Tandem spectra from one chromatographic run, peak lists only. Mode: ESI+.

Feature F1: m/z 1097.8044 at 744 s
m/z = 95.0835; int = 0.04
m/z = 133.0848; int = 0.09
m/z = 147.1158; int = 0.03
m/z = 245.2281; int = 0.09
m/z = 263.2371; int = 0.09
m/z = 307.2630; int = 1.00
m/z = 308.2677; int = 0.17
m/z = 309.2725; int = 0.04
m/z = 831.5521; int = 0.04
m/z = 1007.6503; int = 0.07
m/z = 1008.6588; int = 0.04
m/z = 1094.0868; int = 0.04
m/z = 1094.7571; int = 0.04
m/z = 1097.8114; int = 0.52

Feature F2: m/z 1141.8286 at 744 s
m/z = 133.0863; int = 0.06
m/z = 147.1135; int = 0.03
m/z = 161.1318; int = 0.03
m/z = 239.1464; int = 0.04
m/z = 245.2270; int = 0.08
m/z = 263.2346; int = 0.17
m/z = 264.2345; int = 0.04
m/z = 283.1674; int = 0.03
m/z = 307.2631; int = 1.00
m/z = 308.2675; int = 0.24
m/z = 309.2737; int = 0.06
m/z = 1138.1246; int = 0.04
m/z = 1138.4594; int = 0.03
m/z = 1141.8346; int = 0.37

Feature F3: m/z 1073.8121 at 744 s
m/z = 133.0865; int = 0.12
m/z = 245.2281; int = 0.13
m/z = 263.2367; int = 0.25
m/z = 307.2638; int = 1.00
m/z = 308.2671; int = 0.29
m/z = 309.2762; int = 0.07
m/z = 963.6165; int = 0.20
m/z = 964.6183; int = 0.11
m/z = 1007.6539; int = 0.06
m/z = 1069.4175; int = 0.07
m/z = 1069.7532; int = 0.24
m/z = 1070.0844; int = 0.29
m/z = 1070.4210; int = 0.26
m/z = 1070.7634; int = 0.11

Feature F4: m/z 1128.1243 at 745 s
m/z = 133.0883; int = 0.08
m/z = 239.1557; int = 0.06
m/z = 245.2248; int = 0.08
m/z = 263.2345; int = 0.10
m/z = 264.2401; int = 0.05
m/z = 307.2630; int = 1.00
m/z = 308.2641; int = 0.16
m/z = 309.2722; int = 0.05
m/z = 327.2003; int = 0.04
m/z = 805.5443; int = 0.04
m/z = 909.6677; int = 0.04
m/z = 1069.7606; int = 0.04
m/z = 1124.7867; int = 0.04
m/z = 1128.1243; int = 0.50

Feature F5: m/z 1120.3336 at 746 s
m/z = 95.0866; int = 0.05
m/z = 133.0871; int = 0.08
m/z = 245.2276; int = 0.06
m/z = 263.2379; int = 0.19
m/z = 264.2410; int = 0.05
m/z = 307.2630; int = 1.00
m/z = 308.2666; int = 0.26
m/z = 309.2768; int = 0.06
m/z = 1008.6602; int = 0.04
m/z = 1117.0867; int = 0.05
m/z = 1117.7776; int = 0.06
m/z = 1118.0972; int = 0.07
m/z = 1118.4408; int = 0.10
m/z = 1120.3295; int = 0.59

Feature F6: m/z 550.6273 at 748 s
m/z = 550.5383; int = 0.05
m/z = 550.6292; int = 1.00

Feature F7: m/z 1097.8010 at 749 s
m/z = 123.1175; int = 0.04
m/z = 133.0832; int = 0.08
m/z = 177.1129; int = 0.07
m/z = 195.1187; int = 0.05
m/z = 239.1492; int = 0.05
m/z = 245.2237; int = 0.11
m/z = 246.2268; int = 0.04
m/z = 263.2384; int = 0.21
m/z = 307.2636; int = 1.00
m/z = 308.2692; int = 0.18
m/z = 309.2748; int = 0.09
m/z = 1007.6537; int = 0.07
m/z = 1094.0736; int = 0.04
m/z = 1097.8052; int = 0.61

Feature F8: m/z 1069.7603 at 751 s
m/z = 133.0878; int = 0.08
m/z = 175.1507; int = 0.05
m/z = 177.1127; int = 0.08
m/z = 245.2259; int = 0.10
m/z = 263.2383; int = 0.24
m/z = 307.2625; int = 1.00
m/z = 308.2655; int = 0.26
m/z = 309.2783; int = 0.06
m/z = 351.2930; int = 0.05
m/z = 541.3686; int = 0.05
m/z = 963.6227; int = 0.09
m/z = 1007.6301; int = 0.05
m/z = 1067.7305; int = 0.05
m/z = 1069.7551; int = 0.45

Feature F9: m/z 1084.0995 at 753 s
m/z = 109.1036; int = 0.04
m/z = 125.1324; int = 0.04
m/z = 133.0867; int = 0.07
m/z = 137.1325; int = 0.05
m/z = 149.1319; int = 0.04
m/z = 195.1222; int = 0.05
m/z = 263.2356; int = 0.15
m/z = 283.1762; int = 0.05
m/z = 307.2642; int = 1.00
m/z = 308.2665; int = 0.13
m/z = 309.2736; int = 0.08
m/z = 909.6719; int = 0.05
m/z = 1023.1600; int = 0.06
m/z = 1084.1003; int = 0.50

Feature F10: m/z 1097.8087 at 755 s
m/z = 123.1146; int = 0.05
m/z = 133.0859; int = 0.08
m/z = 161.1319; int = 0.05
m/z = 245.2281; int = 0.12
m/z = 263.2353; int = 0.15
m/z = 283.1725; int = 0.03
m/z = 307.2636; int = 1.00
m/z = 308.2649; int = 0.23
m/z = 309.2796; int = 0.05
m/z = 1007.6445; int = 0.07
m/z = 1008.6572; int = 0.05
m/z = 1093.7476; int = 0.03
m/z = 1094.4115; int = 0.04
m/z = 1097.8105; int = 0.48

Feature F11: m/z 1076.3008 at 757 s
m/z = 133.0856; int = 0.06
m/z = 245.2279; int = 0.10
m/z = 263.2351; int = 0.13
m/z = 281.2483; int = 0.06
m/z = 307.2625; int = 0.72
m/z = 308.2655; int = 0.13
m/z = 309.2780; int = 0.06
m/z = 963.6263; int = 0.09
m/z = 1073.4000; int = 0.07
m/z = 1073.7465; int = 0.10
m/z = 1074.0861; int = 0.10
m/z = 1074.4198; int = 0.14
m/z = 1074.7517; int = 0.07
m/z = 1076.3019; int = 1.00

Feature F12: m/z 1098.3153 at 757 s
m/z = 133.0853; int = 0.11
m/z = 163.1488; int = 0.04
m/z = 239.1505; int = 0.06
m/z = 245.2276; int = 0.06
m/z = 263.2360; int = 0.25
m/z = 307.2635; int = 1.00
m/z = 308.2666; int = 0.23
m/z = 309.2786; int = 0.05
m/z = 328.2273; int = 0.06
m/z = 351.2905; int = 0.04
m/z = 1007.6459; int = 0.08
m/z = 1008.6430; int = 0.05
m/z = 1094.7527; int = 0.04
m/z = 1098.3140; int = 0.79

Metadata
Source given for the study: food metagenome
Instrument: maXis
Preparation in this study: Food samples extracted following Global FoodOmics protocol; analysed by untargeted LC-MS/MS on a maXis qTOF instrument; injection volume and dilution vary.
Method: dilution 5x
Material: Polenta corn grits
Study: GFOP - subsets - Qemistree
